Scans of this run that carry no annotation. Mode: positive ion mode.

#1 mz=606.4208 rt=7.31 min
peak_mz & RelativeIntensity \\
131.0777 & 28 \\
171.1719 & 24 \\
188.1039 & 24 \\
215.1711 & 31 \\
271.1780 & 28 \\
279.1987 & 23 \\
283.2640 & 100 \\
284.2638 & 24 \\
297.9370 & 33 \\
305.2393 & 33 \\
307.2642 & 29 \\
311.2851 & 26 \\
317.1988 & 26 \\
331.6834 & 23 \\
335.2159 & 24 \\
341.9177 & 24 \\
380.8900 & 29 \\
399.2456 & 31 \\
517.3148 & 26 \\
531.3591 & 26 \\
597.3986 & 27 \\
598.0470 & 24 \\
598.4196 & 31 \\
599.3488 & 28 \\
600.0304 & 27 \\
603.3932 & 32 \\
603.7296 & 27 \\
604.3308 & 39 \\

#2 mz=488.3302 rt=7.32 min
peak_mz & RelativeIntensity \\
115.0712 & 2 \\
116.9814 & 2 \\
117.0889 & 2 \\
133.0845 & 3 \\
148.1141 & 2 \\
166.0886 & 2 \\
181.1615 & 2 \\
195.1213 & 11 \\
241.2441 & 2 \\
262.0530 & 2 \\
267.0978 & 2 \\
278.3092 & 2 \\
286.2859 & 3 \\
334.0346 & 2 \\
352.0612 & 2 \\
390.7032 & 2 \\
391.3409 & 100 \\
392.3427 & 32 \\
393.3465 & 4 \\
394.2678 & 2 \\
399.6907 & 2 \\
408.3645 & 12 \\
409.1506 & 2 \\
409.3686 & 4 \\
413.3151 & 2 \\
440.7770 & 2 \\
445.1755 & 2 \\
455.3345 & 4 \\

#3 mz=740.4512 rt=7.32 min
peak_mz & RelativeIntensity \\
105.0350 & 11 \\
149.1297 & 5 \\
204.0795 & 29 \\
205.0825 & 5 \\
222.0821 & 5 \\
227.1264 & 6 \\
232.0747 & 100 \\
233.0763 & 22 \\
234.0823 & 6 \\
250.0857 & 98 \\
251.0891 & 18 \\
311.2900 & 15 \\
318.2124 & 5 \\
328.7859 & 4 \\
362.2081 & 29 \\
363.2141 & 9 \\
379.2375 & 22 \\
379.2783 & 11 \\
380.1648 & 7 \\
380.2424 & 6 \\
384.1931 & 36 \\
385.1999 & 8 \\
397.1979 & 5 \\
437.3110 & 4 \\
523.0419 & 4 \\
562.2820 & 4 \\
730.9888 & 6 \\
734.4565 & 4 \\

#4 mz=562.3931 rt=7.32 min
peak_mz & RelativeIntensity \\
123.0445 & 7 \\
147.1165 & 8 \\
155.0705 & 14 \\
207.0943 & 7 \\
229.1414 & 9 \\
232.0699 & 7 \\
232.1245 & 7 \\
236.1217 & 7 \\
267.2830 & 8 \\
283.2621 & 100 \\
284.2645 & 30 \\
338.2038 & 8 \\
375.1908 & 7 \\
381.7169 & 8 \\
453.8412 & 8 \\
489.2496 & 8 \\
507.3786 & 8 \\
516.3450 & 7 \\
518.9984 & 8 \\
528.3707 & 8 \\
543.4700 & 8 \\
553.8762 & 49 \\
554.3762 & 43 \\
554.6736 & 7 \\
554.8842 & 13 \\
556.3466 & 15 \\
557.0331 & 7 \\
562.3862 & 78 \\

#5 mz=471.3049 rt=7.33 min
peak_mz & RelativeIntensity \\
91.0553 & 8 \\
105.0670 & 9 \\
129.0665 & 8 \\
133.0838 & 12 \\
139.8418 & 8 \\
141.1591 & 8 \\
146.1065 & 8 \\
161.1323 & 9 \\
173.1335 & 9 \\
176.0996 & 9 \\
177.1142 & 8 \\
193.1629 & 8 \\
195.1207 & 35 \\
201.1183 & 8 \\
241.1524 & 8 \\
257.0723 & 8 \\
283.2111 & 11 \\
285.2725 & 22 \\
313.2068 & 8 \\
313.2744 & 8 \\
315.0109 & 8 \\
345.2344 & 8 \\
391.3422 & 100 \\
392.3413 & 23 \\
409.1868 & 6 \\
409.3474 & 8 \\
469.3154 & 8 \\
469.3671 & 7 \\

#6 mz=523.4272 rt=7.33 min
peak_mz & RelativeIntensity \\
97.0961 & 11 \\
101.0577 & 11 \\
125.1396 & 13 \\
133.0847 & 65 \\
134.0894 & 23 \\
155.0680 & 12 \\
161.1185 & 13 \\
162.9672 & 11 \\
177.1122 & 80 \\
221.1371 & 31 \\
239.1452 & 14 \\
239.2328 & 14 \\
241.2484 & 16 \\
265.1602 & 12 \\
283.1775 & 22 \\
283.2632 & 100 \\
284.2650 & 21 \\
285.2748 & 65 \\
286.2784 & 14 \\
307.1807 & 14 \\
327.1982 & 36 \\
328.2036 & 17 \\
329.3033 & 43 \\
330.3107 & 11 \\
391.3352 & 22 \\
435.3647 & 15 \\
479.3951 & 22 \\
521.2137 & 26 \\

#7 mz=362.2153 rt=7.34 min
peak_mz & RelativeIntensity \\
105.0319 & 46 \\
133.1022 & 9 \\
141.1615 & 10 \\
145.0629 & 13 \\
151.0941 & 23 \\
157.0300 & 11 \\
163.0744 & 100 \\
164.0778 & 18 \\
165.0800 & 7 \\
174.0661 & 9 \\
177.0658 & 9 \\
179.0590 & 9 \\
203.0791 & 27 \\
204.0791 & 20 \\
205.0764 & 9 \\
227.2433 & 9 \\
232.0689 & 22 \\
233.0755 & 14 \\
250.0867 & 39 \\
251.0850 & 7 \\
359.3355 & 9 \\

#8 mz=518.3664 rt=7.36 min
peak_mz & RelativeIntensity \\
112.0458 & 5 \\
122.0628 & 7 \\
129.0524 & 5 \\
133.0893 & 8 \\
169.0559 & 5 \\
177.0892 & 9 \\
177.1644 & 7 \\
178.0945 & 5 \\
222.1917 & 5 \\
281.2022 & 6 \\
283.2605 & 100 \\
284.2605 & 21 \\
363.2617 & 5 \\
412.7816 & 5 \\
433.3080 & 6 \\
436.1856 & 6 \\
481.3459 & 7 \\
497.8401 & 6 \\
509.8463 & 16 \\
510.3437 & 19 \\
511.3539 & 10 \\
512.3198 & 33 \\
512.8269 & 12 \\
515.2632 & 6 \\
515.3705 & 5 \\
516.2795 & 6 \\
516.4017 & 5 \\
518.3597 & 66 \\

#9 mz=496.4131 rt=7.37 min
peak_mz & RelativeIntensity \\
105.0741 & 6 \\
133.0853 & 15 \\
171.1016 & 6 \\
177.1108 & 20 \\
178.1144 & 6 \\
189.1634 & 10 \\
221.1350 & 7 \\
239.1508 & 8 \\
239.2323 & 19 \\
263.1483 & 6 \\
283.1728 & 46 \\
283.2642 & 57 \\
284.1772 & 7 \\
284.2638 & 27 \\
285.2806 & 16 \\
296.1414 & 6 \\
329.3042 & 12 \\
339.1806 & 6 \\
371.2398 & 6 \\
371.6920 & 6 \\
413.3311 & 17 \\
414.3259 & 15 \\
425.9563 & 6 \\
435.3661 & 10 \\
459.1651 & 7 \\
479.3924 & 100 \\
480.3917 & 44 \\
481.3970 & 10 \\

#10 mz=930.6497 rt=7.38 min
peak_mz & RelativeIntensity \\
115.0562 & 4 \\
129.0642 & 3 \\
133.0848 & 4 \\
139.1118 & 3 \\
173.1152 & 3 \\
177.1141 & 3 \\
197.1316 & 3 \\
213.1722 & 3 \\
281.2455 & 3 \\
283.1492 & 4 \\
283.2620 & 100 \\
284.2647 & 16 \\
293.2098 & 4 \\
309.2783 & 3 \\
311.2992 & 3 \\
389.1916 & 3 \\
481.2655 & 5 \\
482.2604 & 4 \\
507.3068 & 3 \\
548.2137 & 3 \\
587.3790 & 3 \\
764.4792 & 4 \\
764.7266 & 3 \\
851.1066 & 3 \\
852.5457 & 3 \\
913.6100 & 7 \\
914.6207 & 11 \\
926.8893 & 4 \\

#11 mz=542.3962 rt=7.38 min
peak_mz & RelativeIntensity \\
125.0929 & 5 \\
133.0869 & 9 \\
144.0746 & 6 \\
149.0932 & 5 \\
177.1121 & 7 \\
186.1349 & 5 \\
221.1345 & 11 \\
267.2699 & 6 \\
269.1314 & 5 \\
274.1687 & 5 \\
283.2622 & 100 \\
284.2631 & 30 \\
286.9860 & 5 \\
311.2915 & 5 \\
316.1833 & 5 \\
448.3095 & 5 \\
531.8541 & 6 \\
532.3583 & 5 \\
533.8799 & 40 \\
534.2272 & 5 \\
534.3756 & 15 \\
534.8904 & 8 \\
536.3539 & 12 \\
536.8535 & 5 \\
536.9004 & 5 \\
539.2893 & 5 \\
540.3868 & 5 \\
540.4433 & 16 \\

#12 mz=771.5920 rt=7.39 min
peak_mz & RelativeIntensity \\
115.1119 & 54 \\
117.0905 & 15 \\
144.0818 & 11 \\
173.1524 & 100 \\
175.1330 & 9 \\
177.1150 & 16 \\
210.1122 & 11 \\
227.1594 & 10 \\
231.1933 & 49 \\
232.2012 & 24 \\
233.1738 & 16 \\
245.1435 & 12 \\
252.1740 & 11 \\
289.2355 & 12 \\
327.2376 & 10 \\
347.2791 & 17 \\
349.2578 & 18 \\
351.8822 & 12 \\
355.7828 & 10 \\
361.9670 & 11 \\
441.2864 & 13 \\
484.3673 & 11 \\
511.6644 & 10 \\
577.4072 & 12 \\
621.8435 & 11 \\
639.6940 & 11 \\
678.4832 & 10 \\
771.5836 & 12 \\

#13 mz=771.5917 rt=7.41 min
peak_mz & RelativeIntensity \\
109.1002 & 3 \\
115.1120 & 23 \\
116.1159 & 5 \\
117.0902 & 11 \\
159.1381 & 4 \\
173.1528 & 100 \\
174.1564 & 9 \\
175.1343 & 6 \\
176.1366 & 4 \\
177.1119 & 4 \\
199.1242 & 3 \\
231.1956 & 45 \\
232.1985 & 8 \\
233.1753 & 7 \\
247.1854 & 3 \\
277.8185 & 3 \\
289.2357 & 14 \\
290.2405 & 3 \\
311.2918 & 4 \\
347.2786 & 9 \\
349.2504 & 4 \\
389.8235 & 4 \\
389.9844 & 3 \\
405.3146 & 4 \\
419.2903 & 3 \\
455.8001 & 3 \\
769.0765 & 3 \\
771.5823 & 5 \\

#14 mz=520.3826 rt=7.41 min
peak_mz & RelativeIntensity \\
97.1000 & 10 \\
133.0826 & 27 \\
175.0932 & 10 \\
177.1077 & 8 \\
209.1595 & 9 \\
210.1064 & 10 \\
220.0955 & 8 \\
228.9248 & 13 \\
245.1298 & 10 \\
262.2107 & 11 \\
283.0490 & 10 \\
283.2614 & 100 \\
284.2631 & 40 \\
311.2255 & 10 \\
385.2638 & 9 \\
392.7731 & 10 \\
436.3537 & 8 \\
479.2005 & 10 \\
485.3085 & 8 \\
485.3742 & 9 \\
511.8626 & 44 \\
512.3522 & 21 \\
512.8633 & 23 \\
513.3748 & 11 \\
513.4063 & 10 \\
514.3386 & 17 \\
514.8418 & 18 \\
520.3765 & 84 \\

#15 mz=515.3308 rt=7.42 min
peak_mz & RelativeIntensity \\
127.1493 & 11 \\
133.0866 & 9 \\
135.0890 & 10 \\
158.9592 & 9 \\
177.0877 & 17 \\
177.1099 & 15 \\
191.1758 & 12 \\
196.9587 & 10 \\
197.2266 & 8 \\
217.1149 & 10 \\
239.1485 & 31 \\
239.2327 & 8 \\
259.1644 & 15 \\
277.0867 & 10 \\
283.2607 & 25 \\
285.1635 & 9 \\
285.2732 & 13 \\
289.1254 & 13 \\
338.7013 & 10 \\
397.2691 & 11 \\
398.2889 & 10 \\
409.1785 & 10 \\
435.3675 & 100 \\
436.3678 & 17 \\
455.3047 & 10 \\
481.3572 & 15 \\
512.3600 & 9 \\
513.3615 & 24 \\

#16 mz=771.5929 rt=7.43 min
peak_mz & RelativeIntensity \\
115.1108 & 40 \\
116.1154 & 5 \\
117.0925 & 5 \\
159.1334 & 6 \\
171.0990 & 4 \\
173.1521 & 100 \\
174.1559 & 12 \\
175.1310 & 11 \\
177.1141 & 4 \\
199.0960 & 6 \\
231.1948 & 58 \\
232.1943 & 5 \\
233.1708 & 20 \\
249.2011 & 8 \\
289.2355 & 20 \\
291.2175 & 6 \\
309.2246 & 6 \\
311.2926 & 12 \\
337.1118 & 6 \\
344.2180 & 4 \\
347.2722 & 7 \\
349.2547 & 5 \\
366.1320 & 5 \\
683.0195 & 4 \\
763.9459 & 6 \\
767.4627 & 5 \\
769.2855 & 4 \\
771.5883 & 9 \\

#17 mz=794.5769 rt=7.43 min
peak_mz & RelativeIntensity \\
115.1123 & 2 \\
124.0787 & 2 \\
126.0642 & 2 \\
159.1146 & 2 \\
175.1299 & 2 \\
283.2595 & 18 \\
284.2657 & 2 \\
311.2875 & 4 \\
365.3639 & 2 \\
379.0644 & 3 \\
395.2749 & 2 \\
403.2758 & 2 \\
427.3113 & 2 \\
445.2781 & 2 \\
473.3211 & 2 \\
485.3477 & 2 \\
493.2284 & 2 \\
547.3387 & 2 \\
601.4267 & 2 \\
619.4359 & 2 \\
621.4150 & 3 \\
637.2420 & 2 \\
781.5347 & 3 \\
782.5334 & 3 \\
790.6190 & 9 \\
791.6224 & 6 \\
792.6332 & 2 \\
794.5665 & 100 \\

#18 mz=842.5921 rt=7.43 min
peak_mz & RelativeIntensity \\
115.0775 & 7 \\
125.0951 & 8 \\
133.1044 & 7 \\
137.0579 & 9 \\
141.1118 & 8 \\
155.0704 & 7 \\
218.1559 & 8 \\
219.1172 & 7 \\
221.1378 & 7 \\
225.1203 & 8 \\
245.1344 & 7 \\
258.1730 & 9 \\
283.2630 & 99 \\
284.2638 & 39 \\
285.2741 & 9 \\
311.2933 & 9 \\
353.2184 & 8 \\
372.2210 & 7 \\
400.4182 & 7 \\
543.4015 & 10 \\
559.2825 & 8 \\
750.9288 & 8 \\
768.5743 & 9 \\
825.5558 & 13 \\
826.5685 & 10 \\
840.4848 & 11 \\
840.9979 & 12 \\
842.5823 & 100 \\

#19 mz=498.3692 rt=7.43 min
peak_mz & RelativeIntensity \\
130.0599 & 7 \\
177.0924 & 7 \\
229.8219 & 10 \\
231.1349 & 7 \\
240.0728 & 6 \\
271.1942 & 7 \\
276.1507 & 8 \\
277.2090 & 6 \\
283.2630 & 100 \\
284.2639 & 17 \\
286.2757 & 7 \\
301.1438 & 7 \\
307.2641 & 6 \\
345.2880 & 8 \\
373.2074 & 14 \\
381.3245 & 7 \\
431.2700 & 6 \\
481.8369 & 6 \\
486.9126 & 7 \\
489.8461 & 35 \\
490.3486 & 23 \\
490.7985 & 8 \\
490.8452 & 8 \\
492.3266 & 17 \\
492.8216 & 14 \\
496.1114 & 8 \\
496.4212 & 15 \\
498.3640 & 29 \\

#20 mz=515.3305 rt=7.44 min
peak_mz & RelativeIntensity \\
105.0339 & 4 \\
124.0809 & 5 \\
127.0730 & 4 \\
133.0842 & 12 \\
134.0879 & 5 \\
177.0903 & 5 \\
192.1060 & 5 \\
211.1335 & 4 \\
213.0531 & 5 \\
221.1437 & 5 \\
230.0721 & 5 \\
239.1514 & 14 \\
241.2510 & 4 \\
257.0848 & 4 \\
279.1089 & 4 \\
283.2662 & 8 \\
285.2796 & 9 \\
286.2858 & 5 \\
311.2999 & 4 \\
354.2467 & 4 \\
377.1940 & 5 \\
391.3346 & 4 \\
406.2517 & 6 \\
435.3662 & 100 \\
436.3710 & 18 \\
437.3784 & 5 \\
500.4073 & 4 \\
513.3492 & 10 \\

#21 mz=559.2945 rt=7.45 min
peak_mz & RelativeIntensity \\
101.0576 & 5 \\
129.0506 & 6 \\
142.9385 & 9 \\
147.0706 & 5 \\
147.1140 & 7 \\
177.1094 & 7 \\
233.1726 & 5 \\
235.1419 & 6 \\
240.1190 & 7 \\
251.1267 & 5 \\
270.2586 & 6 \\
273.1721 & 6 \\
284.2675 & 6 \\
285.2740 & 6 \\
309.2760 & 8 \\
311.2935 & 8 \\
335.2921 & 6 \\
339.7153 & 7 \\
428.2653 & 6 \\
439.3336 & 10 \\
455.3329 & 5 \\
456.3343 & 9 \\
461.8213 & 7 \\
479.3890 & 14 \\
480.4293 & 5 \\
481.4397 & 6 \\
547.3386 & 6 \\
559.2891 & 100 \\

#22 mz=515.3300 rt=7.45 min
peak_mz & RelativeIntensity \\
105.0335 & 7 \\
117.0931 & 10 \\
125.1306 & 7 \\
133.0846 & 7 \\
134.0948 & 9 \\
177.0867 & 6 \\
177.1134 & 14 \\
195.1241 & 7 \\
217.9563 & 6 \\
239.1468 & 27 \\
259.1130 & 6 \\
283.2628 & 14 \\
285.2833 & 8 \\
300.1992 & 7 \\
310.2929 & 6 \\
327.2913 & 6 \\
329.2926 & 6 \\
354.0745 & 6 \\
356.3189 & 7 \\
391.3162 & 7 \\
435.3665 & 100 \\
436.3705 & 33 \\
458.2266 & 7 \\
481.3592 & 8 \\
481.8106 & 7 \\
510.8189 & 8 \\
512.5098 & 7 \\
513.3521 & 10 \\

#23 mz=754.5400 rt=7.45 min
peak_mz & RelativeIntensity \\
118.0913 & 8 \\
165.1341 & 8 \\
194.9714 & 8 \\
199.1212 & 8 \\
207.0455 & 8 \\
214.1573 & 9 \\
227.1293 & 8 \\
231.1983 & 8 \\
283.2618 & 100 \\
284.2679 & 21 \\
295.6967 & 8 \\
311.2998 & 8 \\
349.1795 & 8 \\
371.2550 & 10 \\
381.2313 & 9 \\
399.1937 & 8 \\
413.2622 & 9 \\
420.8017 & 8 \\
499.9003 & 9 \\
563.4089 & 10 \\
575.3638 & 9 \\
735.8215 & 9 \\
737.4960 & 23 \\
745.0671 & 8 \\
751.5651 & 12 \\
752.0640 & 15 \\
752.4604 & 10 \\
754.5331 & 58 \\

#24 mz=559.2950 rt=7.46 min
peak_mz & RelativeIntensity \\
123.1172 & 100 \\
133.0848 & 76 \\
142.9362 & 48 \\
155.0976 & 48 \\
177.1088 & 42 \\
178.1183 & 44 \\
207.1285 & 52 \\
210.1178 & 54 \\
221.1437 & 48 \\
241.1090 & 48 \\
251.1331 & 44 \\
255.1599 & 44 \\
261.1268 & 46 \\
285.2674 & 42 \\
311.2893 & 46 \\
327.1979 & 46 \\
341.1680 & 44 \\
369.2428 & 46 \\
392.2411 & 42 \\
426.2189 & 54 \\
435.7199 & 44 \\
439.3380 & 70 \\
445.7873 & 48 \\
479.3914 & 86 \\
480.4245 & 90 \\
522.7416 & 48 \\
557.3308 & 48 \\
557.3896 & 44 \\

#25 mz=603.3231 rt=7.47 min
peak_mz & RelativeIntensity \\
105.0700 & 7 \\
166.9967 & 6 \\
191.1757 & 8 \\
196.0667 & 7 \\
219.1114 & 7 \\
221.0846 & 7 \\
221.1408 & 7 \\
230.1536 & 7 \\
237.0726 & 6 \\
254.1383 & 7 \\
255.1472 & 7 \\
265.8287 & 7 \\
291.1639 & 7 \\
295.6865 & 9 \\
305.2357 & 7 \\
309.2793 & 7 \\
334.2628 & 7 \\
337.1186 & 7 \\
365.1314 & 15 \\
366.4097 & 8 \\
407.9445 & 10 \\
435.2801 & 7 \\
455.2482 & 7 \\
483.3611 & 16 \\
591.4072 & 7 \\
591.9199 & 7 \\
593.9532 & 7 \\
603.3147 & 100 \\

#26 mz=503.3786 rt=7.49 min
peak_mz & RelativeIntensity \\
89.0573 & 7 \\
97.0980 & 7 \\
102.0654 & 8 \\
109.0993 & 7 \\
174.1263 & 8 \\
181.1855 & 7 \\
191.0081 & 7 \\
232.1304 & 7 \\
249.2546 & 10 \\
267.1594 & 8 \\
317.7017 & 7 \\
329.2077 & 9 \\
370.7335 & 7 \\
371.2436 & 7 \\
371.7379 & 7 \\
395.2828 & 8 \\
481.8151 & 7 \\
482.3520 & 12 \\
494.8171 & 7 \\
494.8604 & 25 \\
495.3595 & 11 \\
496.3683 & 11 \\
497.3433 & 13 \\
497.3876 & 7 \\
497.8402 & 7 \\
498.3449 & 8 \\
501.3761 & 100 \\
503.3759 & 41 \\

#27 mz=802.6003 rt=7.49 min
peak_mz & RelativeIntensity \\
107.0848 & 3 \\
133.0849 & 5 \\
136.9276 & 3 \\
141.1165 & 3 \\
239.2357 & 2 \\
276.1573 & 3 \\
283.2625 & 100 \\
283.3466 & 3 \\
284.2634 & 22 \\
285.2666 & 5 \\
311.2930 & 3 \\
365.1322 & 4 \\
374.0529 & 4 \\
402.7410 & 3 \\
415.3416 & 5 \\
536.3062 & 3 \\
551.3121 & 4 \\
617.4583 & 3 \\
618.3083 & 3 \\
754.7802 & 3 \\
768.5854 & 3 \\
785.5602 & 9 \\
786.5579 & 4 \\
787.5641 & 3 \\
797.5335 & 3 \\
799.5477 & 4 \\
800.0533 & 7 \\
802.5885 & 60 \\

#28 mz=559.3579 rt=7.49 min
peak_mz & RelativeIntensity \\
107.0951 & 9 \\
117.0351 & 9 \\
124.0831 & 9 \\
133.0855 & 13 \\
153.0518 & 11 \\
219.1172 & 11 \\
221.1335 & 22 \\
241.2480 & 10 \\
254.1447 & 10 \\
255.1377 & 10 \\
258.1699 & 12 \\
279.1555 & 11 \\
283.1759 & 32 \\
285.2697 & 10 \\
286.2757 & 11 \\
291.1978 & 9 \\
309.2784 & 43 \\
310.2862 & 37 \\
313.2981 & 9 \\
321.3337 & 9 \\
479.3897 & 100 \\
480.3969 & 15 \\
497.4131 & 16 \\
505.2534 & 9 \\
549.3641 & 14 \\
549.8695 & 9 \\
550.3570 & 15 \\
557.3642 & 13 \\

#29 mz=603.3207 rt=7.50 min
peak_mz & RelativeIntensity \\
142.9355 & 4 \\
150.1339 & 3 \\
170.0965 & 3 \\
177.1149 & 3 \\
195.0518 & 4 \\
199.1212 & 3 \\
233.1765 & 3 \\
239.0901 & 3 \\
243.1220 & 4 \\
261.1074 & 4 \\
287.1527 & 3 \\
347.2472 & 3 \\
365.1366 & 6 \\
366.1432 & 3 \\
381.2428 & 3 \\
391.2768 & 5 \\
409.1619 & 3 \\
435.3179 & 4 \\
442.7698 & 3 \\
455.2903 & 3 \\
459.2271 & 3 \\
483.3608 & 10 \\
523.4142 & 5 \\
524.4482 & 10 \\
525.4547 & 6 \\
526.4377 & 3 \\
601.4332 & 3 \\
603.3148 & 100 \\

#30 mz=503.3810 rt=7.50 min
peak_mz & RelativeIntensity \\
123.1149 & 5 \\
125.0972 & 4 \\
136.0866 & 4 \\
177.1147 & 8 \\
179.0907 & 5 \\
199.0903 & 4 \\
206.9338 & 5 \\
209.0872 & 5 \\
233.1218 & 4 \\
283.2614 & 4 \\
299.2594 & 5 \\
307.1419 & 4 \\
321.1803 & 4 \\
354.2764 & 5 \\
364.7028 & 4 \\
370.7295 & 4 \\
391.1981 & 4 \\
441.8332 & 4 \\
442.2554 & 4 \\
468.9537 & 4 \\
487.3292 & 5 \\
495.3611 & 9 \\
495.8584 & 4 \\
497.3404 & 7 \\
497.8464 & 9 \\
500.3092 & 4 \\
500.3686 & 5 \\
501.3745 & 100 \\

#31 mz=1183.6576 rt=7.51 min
peak_mz & RelativeIntensity \\
127.0774 & 4 \\
207.1112 & 5 \\
221.0904 & 5 \\
243.1414 & 5 \\
372.8732 & 4 \\
433.2663 & 4 \\
464.2897 & 5 \\
483.3678 & 3 \\
484.3527 & 3 \\
501.3682 & 9 \\
503.3806 & 3 \\
516.2432 & 4 \\
523.3369 & 4 \\
551.2712 & 4 \\
599.2752 & 3 \\
603.3145 & 100 \\
603.4313 & 3 \\
603.8198 & 4 \\
604.3178 & 51 \\
605.3167 & 16 \\
606.3157 & 4 \\
607.3180 & 4 \\
647.3412 & 3 \\
648.3336 & 3 \\
663.3097 & 4 \\
825.4109 & 5 \\
929.5174 & 4 \\

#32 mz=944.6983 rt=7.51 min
peak_mz & RelativeIntensity \\
95.0857 & 71 \\
97.1018 & 46 \\
107.0853 & 40 \\
133.0883 & 40 \\
143.1073 & 48 \\
157.1021 & 40 \\
167.0969 & 42 \\
169.0971 & 50 \\
293.2028 & 67 \\
307.3057 & 40 \\
317.1738 & 46 \\
321.1269 & 44 \\
365.1243 & 37 \\
410.2001 & 40 \\
439.3210 & 40 \\
489.7153 & 42 \\
496.3990 & 42 \\
592.3694 & 44 \\
605.3095 & 40 \\
647.3239 & 58 \\
749.5453 & 46 \\
761.5241 & 40 \\
828.4982 & 42 \\
866.0836 & 46 \\
927.6738 & 52 \\
928.6486 & 100 \\
941.5701 & 50 \\
943.1019 & 46 \\

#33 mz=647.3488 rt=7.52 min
peak_mz & RelativeIntensity \\
133.0847 & 1 \\
142.9364 & 3 \\
195.0612 & 2 \\
221.1368 & 2 \\
233.1721 & 1 \\
239.0839 & 3 \\
255.1502 & 1 \\
265.1051 & 3 \\
265.1612 & 2 \\
280.1760 & 1 \\
287.1405 & 1 \\
309.1246 & 1 \\
331.1655 & 2 \\
337.1015 & 3 \\
347.2487 & 1 \\
444.3148 & 1 \\
483.3696 & 2 \\
527.3912 & 10 \\
528.3958 & 4 \\
529.3975 & 1 \\
543.3806 & 1 \\
544.3731 & 1 \\
567.3817 & 2 \\
567.4439 & 2 \\
568.4808 & 2 \\
607.6021 & 1 \\
630.4942 & 1 \\
647.3396 & 100 \\

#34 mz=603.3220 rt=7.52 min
peak_mz & RelativeIntensity \\
89.0610 & 37 \\
91.0514 & 44 \\
160.9581 & 37 \\
171.0989 & 37 \\
177.1113 & 47 \\
199.1408 & 39 \\
239.0843 & 70 \\
244.1810 & 39 \\
265.1644 & 37 \\
285.2800 & 46 \\
287.1440 & 79 \\
303.2254 & 68 \\
309.2791 & 39 \\
327.1988 & 70 \\
333.1367 & 37 \\
337.1074 & 37 \\
347.2587 & 53 \\
391.2216 & 49 \\
455.3399 & 40 \\
483.3674 & 84 \\
487.2018 & 39 \\
520.1806 & 40 \\
523.4155 & 100 \\
524.4313 & 77 \\
525.4580 & 58 \\
600.8092 & 39 \\
601.0236 & 42 \\
601.3629 & 39 \\

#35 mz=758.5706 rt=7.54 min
peak_mz & RelativeIntensity \\
142.0960 & 9 \\
171.1068 & 8 \\
185.1326 & 11 \\
189.1688 & 8 \\
219.1231 & 8 \\
231.1893 & 8 \\
265.1613 & 8 \\
272.2036 & 10 \\
283.2634 & 100 \\
284.2663 & 14 \\
353.2221 & 11 \\
365.1409 & 12 \\
454.3239 & 9 \\
567.4085 & 9 \\
581.3453 & 10 \\
589.4279 & 9 \\
661.3964 & 10 \\
677.4799 & 11 \\
741.5370 & 16 \\
742.5357 & 15 \\
747.0563 & 8 \\
747.5308 & 13 \\
749.9832 & 8 \\
755.5323 & 22 \\
756.0124 & 13 \\
756.5275 & 20 \\
757.0295 & 9 \\
758.5637 & 77 \\

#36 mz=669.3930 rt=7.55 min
peak_mz & RelativeIntensity \\
109.0648 & 4 \\
133.0860 & 5 \\
163.0814 & 4 \\
203.9930 & 4 \\
283.2605 & 23 \\
284.2662 & 6 \\
299.1599 & 4 \\
303.1413 & 4 \\
337.0946 & 6 \\
365.1419 & 5 \\
397.3290 & 4 \\
403.2638 & 5 \\
483.2694 & 5 \\
513.3384 & 4 \\
545.4025 & 25 \\
546.4050 & 10 \\
552.3083 & 4 \\
569.4579 & 7 \\
585.4734 & 7 \\
586.4782 & 6 \\
587.4924 & 4 \\
589.4266 & 100 \\
590.1074 & 5 \\
590.4318 & 43 \\
591.4280 & 12 \\
623.3860 & 5 \\
654.4810 & 6 \\
667.4559 & 5 \\

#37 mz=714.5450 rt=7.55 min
peak_mz & RelativeIntensity \\
133.0843 & 20 \\
161.1155 & 6 \\
177.1110 & 6 \\
243.1483 & 6 \\
283.2618 & 74 \\
284.2642 & 25 \\
311.2972 & 7 \\
313.3137 & 6 \\
357.3406 & 5 \\
589.4283 & 32 \\
590.4287 & 9 \\
590.8659 & 6 \\
633.4528 & 44 \\
634.4538 & 23 \\
647.3317 & 6 \\
697.5074 & 18 \\
698.5049 & 11 \\
702.9874 & 14 \\
703.4938 & 8 \\
704.0040 & 7 \\
705.4669 & 8 \\
705.9686 & 7 \\
706.4694 & 6 \\
711.5082 & 35 \\
712.0084 & 20 \\
712.5071 & 12 \\
713.0097 & 9 \\
714.5363 & 100 \\

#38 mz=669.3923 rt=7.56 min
peak_mz & RelativeIntensity \\
107.9672 & 3 \\
133.0833 & 5 \\
134.0925 & 3 \\
177.1090 & 4 \\
199.1269 & 4 \\
215.1360 & 3 \\
227.1383 & 3 \\
237.1278 & 3 \\
283.2611 & 66 \\
284.2658 & 14 \\
325.1692 & 3 \\
498.3015 & 3 \\
528.3293 & 3 \\
545.3999 & 8 \\
546.4001 & 5 \\
547.3434 & 3 \\
568.4441 & 5 \\
584.4771 & 6 \\
585.4764 & 5 \\
586.4747 & 7 \\
589.4274 & 100 \\
590.4325 & 40 \\
591.4370 & 7 \\
623.4257 & 3 \\
653.4801 & 17 \\
654.4874 & 9 \\
655.4939 & 3 \\
662.0767 & 3 \\

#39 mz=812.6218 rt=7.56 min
peak_mz & RelativeIntensity \\
109.0994 & 18 \\
133.0848 & 32 \\
143.1074 & 17 \\
151.1393 & 14 \\
173.1178 & 14 \\
177.1105 & 28 \\
208.1168 & 15 \\
210.1150 & 17 \\
219.0084 & 14 \\
265.1605 & 14 \\
277.0932 & 15 \\
300.1166 & 15 \\
308.2581 & 13 \\
311.2932 & 13 \\
317.2483 & 14 \\
366.0217 & 19 \\
371.2244 & 15 \\
400.3228 & 13 \\
407.1900 & 14 \\
531.2535 & 13 \\
573.7104 & 14 \\
705.3707 & 16 \\
716.5502 & 100 \\
717.5502 & 32 \\
718.5511 & 17 \\
723.3096 & 16 \\
795.5780 & 26 \\
796.5926 & 15 \\

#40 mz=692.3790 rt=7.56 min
peak_mz & RelativeIntensity \\
133.0847 & 6 \\
142.9404 & 16 \\
210.1150 & 5 \\
221.1378 & 5 \\
237.0681 & 5 \\
239.0867 & 15 \\
243.1164 & 7 \\
265.0995 & 4 \\
287.1494 & 6 \\
309.1895 & 4 \\
311.2955 & 4 \\
341.7754 & 6 \\
347.2466 & 5 \\
391.2767 & 5 \\
571.4192 & 81 \\
572.4192 & 28 \\
573.4224 & 7 \\
587.4121 & 5 \\
603.3163 & 5 \\
611.4131 & 5 \\
611.4716 & 11 \\
612.4223 & 4 \\
612.4766 & 6 \\
681.4758 & 7 \\
689.4868 & 13 \\
689.9850 & 7 \\
690.4888 & 10 \\
692.3709 & 100 \\

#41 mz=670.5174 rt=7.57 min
peak_mz & RelativeIntensity \\
111.1113 & 5 \\
124.0810 & 5 \\
133.0838 & 8 \\
134.0834 & 4 \\
175.0958 & 4 \\
177.1084 & 5 \\
184.0954 & 4 \\
187.0909 & 4 \\
221.1370 & 6 \\
232.1305 & 4 \\
243.1469 & 4 \\
265.1647 & 4 \\
283.2627 & 88 \\
284.2649 & 26 \\
311.2931 & 5 \\
371.3127 & 4 \\
415.3438 & 7 \\
545.4023 & 6 \\
550.1193 & 4 \\
589.4276 & 100 \\
590.4291 & 52 \\
590.5027 & 4 \\
591.4371 & 12 \\
592.4324 & 5 \\
635.4017 & 5 \\
653.4808 & 22 \\
654.4852 & 17 \\
659.4614 & 4 \\

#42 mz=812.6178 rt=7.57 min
peak_mz & RelativeIntensity \\
93.0735 & 4 \\
95.0887 & 5 \\
101.0579 & 6 \\
131.0686 & 4 \\
150.9586 & 5 \\
157.0649 & 4 \\
177.1091 & 4 \\
179.1148 & 4 \\
213.0909 & 4 \\
229.1113 & 4 \\
232.1335 & 4 \\
275.2656 & 4 \\
296.9427 & 4 \\
381.3334 & 5 \\
393.9481 & 5 \\
425.3557 & 4 \\
500.0073 & 4 \\
547.3204 & 6 \\
716.5530 & 36 \\
717.5540 & 16 \\
718.5677 & 6 \\
721.5042 & 5 \\
795.5862 & 12 \\
796.5923 & 9 \\
797.5874 & 4 \\
809.5919 & 4 \\
810.5438 & 4 \\
812.6089 & 100 \\

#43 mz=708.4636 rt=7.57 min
peak_mz & RelativeIntensity \\
133.0872 & 7 \\
177.1121 & 8 \\
178.1051 & 6 \\
221.1438 & 6 \\
271.9676 & 5 \\
299.1840 & 5 \\
311.3061 & 5 \\
339.8914 & 6 \\
365.1367 & 28 \\
366.1422 & 11 \\
382.2648 & 6 \\
409.1784 & 6 \\
412.9230 & 5 \\
453.0029 & 6 \\
467.3539 & 5 \\
517.3193 & 6 \\
523.8105 & 6 \\
584.4800 & 6 \\
611.4600 & 17 \\
612.4834 & 6 \\
626.4826 & 6 \\
628.4991 & 100 \\
629.5038 & 31 \\
630.5011 & 11 \\
633.4548 & 22 \\
669.2427 & 5 \\
703.4818 & 5 \\
708.4563 & 10 \\

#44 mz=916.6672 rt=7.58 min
peak_mz & RelativeIntensity \\
93.0716 & 6 \\
121.0677 & 5 \\
121.1224 & 6 \\
167.0636 & 6 \\
175.9862 & 6 \\
199.1326 & 6 \\
229.9275 & 6 \\
247.9347 & 11 \\
250.9180 & 9 \\
309.2775 & 70 \\
310.2806 & 17 \\
311.2956 & 6 \\
321.9266 & 9 \\
348.9754 & 6 \\
368.9947 & 7 \\
433.9404 & 7 \\
454.9273 & 7 \\
543.9561 & 8 \\
565.9647 & 7 \\
655.9744 & 6 \\
661.4376 & 6 \\
677.9718 & 29 \\
779.4186 & 16 \\
789.9920 & 26 \\
792.5476 & 7 \\
899.6109 & 7 \\
914.6308 & 6 \\
916.6595 & 100 \\

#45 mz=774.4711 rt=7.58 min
peak_mz & RelativeIntensity \\
92.0578 & 2 \\
109.1064 & 2 \\
114.1347 & 2 \\
151.1100 & 2 \\
204.1493 & 2 \\
239.0851 & 3 \\
251.0796 & 2 \\
254.1796 & 2 \\
265.1665 & 2 \\
277.0894 & 2 \\
331.2129 & 5 \\
342.1714 & 2 \\
478.5609 & 2 \\
633.4537 & 3 \\
655.4890 & 3 \\
659.4648 & 11 \\
673.5234 & 4 \\
674.5309 & 5 \\
677.4797 & 100 \\
678.4841 & 43 \\
679.4835 & 14 \\
680.4852 & 4 \\
691.3702 & 6 \\
693.4526 & 4 \\
699.5297 & 3 \\
758.4571 & 2 \\
771.5929 & 4 \\
772.5649 & 2 \\

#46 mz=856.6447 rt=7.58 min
peak_mz & RelativeIntensity \\
99.1085 & 9 \\
134.0843 & 10 \\
138.0910 & 8 \\
177.1159 & 9 \\
200.1354 & 7 \\
209.1555 & 8 \\
250.0883 & 7 \\
262.1721 & 8 \\
275.2760 & 10 \\
311.1272 & 7 \\
311.2850 & 9 \\
347.1394 & 7 \\
353.3120 & 7 \\
426.2437 & 8 \\
485.2935 & 8 \\
522.3873 & 8 \\
545.3918 & 9 \\
760.5802 & 60 \\
761.5792 & 31 \\
765.5295 & 22 \\
773.5101 & 8 \\
839.6092 & 16 \\
840.6030 & 20 \\
842.6653 & 9 \\
850.0225 & 9 \\
852.6334 & 9 \\
853.6061 & 14 \\
856.6334 & 100 \\

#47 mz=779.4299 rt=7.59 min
peak_mz & RelativeIntensity \\
142.9410 & 2 \\
193.1077 & 1 \\
195.0589 & 2 \\
235.2122 & 1 \\
243.1230 & 1 \\
287.1443 & 2 \\
309.1350 & 2 \\
337.2027 & 2 \\
353.2111 & 2 \\
423.7599 & 1 \\
571.4178 & 2 \\
612.1788 & 1 \\
615.4377 & 3 \\
616.4568 & 1 \\
659.4725 & 28 \\
660.4738 & 10 \\
661.4775 & 1 \\
677.4867 & 4 \\
678.4835 & 10 \\
679.4883 & 7 \\
680.4877 & 2 \\
692.3683 & 2 \\
694.8027 & 1 \\
699.5294 & 1 \\
700.5363 & 3 \\
701.5285 & 1 \\
763.5115 & 1 \\
779.4192 & 100 \\

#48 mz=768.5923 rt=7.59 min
peak_mz & RelativeIntensity \\
91.0534 & 4 \\
105.0680 & 4 \\
107.0890 & 4 \\
109.1012 & 7 \\
137.1278 & 3 \\
147.1141 & 4 \\
215.1653 & 4 \\
233.1403 & 3 \\
243.0610 & 4 \\
308.2653 & 4 \\
309.1896 & 5 \\
337.3142 & 4 \\
347.2691 & 3 \\
353.2036 & 3 \\
365.1520 & 4 \\
461.3774 & 3 \\
655.5271 & 4 \\
663.5031 & 4 \\
672.5221 & 67 \\
673.5300 & 25 \\
674.5305 & 6 \\
674.7936 & 4 \\
677.4752 & 4 \\
702.4012 & 3 \\
751.5567 & 35 \\
752.5622 & 6 \\
766.5997 & 3 \\
768.5820 & 100 \\

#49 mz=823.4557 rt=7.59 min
peak_mz & RelativeIntensity \\
221.1350 & 3 \\
231.1954 & 2 \\
235.1451 & 3 \\
251.0812 & 4 \\
258.9980 & 3 \\
285.2776 & 3 \\
309.2794 & 4 \\
335.9480 & 3 \\
339.3418 & 3 \\
481.1304 & 2 \\
486.2550 & 2 \\
609.2211 & 2 \\
659.4689 & 3 \\
700.5607 & 4 \\
703.3975 & 2 \\
703.4950 & 31 \\
704.4979 & 10 \\
705.4992 & 3 \\
721.4974 & 10 \\
722.5078 & 16 \\
723.5126 & 12 \\
724.5178 & 8 \\
735.3853 & 4 \\
743.5523 & 4 \\
745.5778 & 2 \\
760.2581 & 3 \\
821.4923 & 2 \\
823.4471 & 100 \\

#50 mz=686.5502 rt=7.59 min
peak_mz & RelativeIntensity \\
133.0842 & 27 \\
186.1241 & 23 \\
221.1416 & 20 \\
228.0802 & 18 \\
241.1523 & 21 \\
245.1391 & 18 \\
261.1108 & 20 \\
296.1758 & 19 \\
309.1937 & 20 \\
311.2851 & 26 \\
326.1991 & 20 \\
333.2060 & 20 \\
341.2306 & 19 \\
341.7927 & 19 \\
425.3493 & 19 \\
425.9605 & 19 \\
440.3597 & 19 \\
571.4178 & 21 \\
589.4255 & 100 \\
590.4286 & 51 \\
605.3946 & 22 \\
611.4904 & 19 \\
669.5097 & 88 \\
670.5187 & 36 \\
671.5103 & 24 \\
680.9756 & 27 \\
681.4851 & 25 \\
684.9229 & 22 \\

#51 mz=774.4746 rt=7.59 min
peak_mz & RelativeIntensity \\
117.0911 & 1 \\
133.0840 & 3 \\
140.0840 & 2 \\
142.9377 & 2 \\
175.1274 & 2 \\
239.1528 & 1 \\
251.0797 & 2 \\
293.1520 & 2 \\
425.3206 & 2 \\
435.3010 & 2 \\
481.3136 & 2 \\
604.4704 & 2 \\
631.4588 & 2 \\
649.4221 & 2 \\
656.5197 & 3 \\
659.4675 & 8 \\
661.4938 & 2 \\
673.5261 & 3 \\
674.5354 & 4 \\
675.5342 & 2 \\
677.4788 & 100 \\
678.4835 & 29 \\
679.4874 & 4 \\
683.4252 & 2 \\
693.4718 & 2 \\
757.4392 & 2 \\
770.5756 & 2 \\
771.5772 & 2 \\

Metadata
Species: Homo sapiens
Mass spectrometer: maXis
Study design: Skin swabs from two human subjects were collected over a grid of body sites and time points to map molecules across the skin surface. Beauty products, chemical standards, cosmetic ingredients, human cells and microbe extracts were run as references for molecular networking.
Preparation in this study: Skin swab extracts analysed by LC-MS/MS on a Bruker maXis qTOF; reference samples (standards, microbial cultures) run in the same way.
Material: skin swab
Data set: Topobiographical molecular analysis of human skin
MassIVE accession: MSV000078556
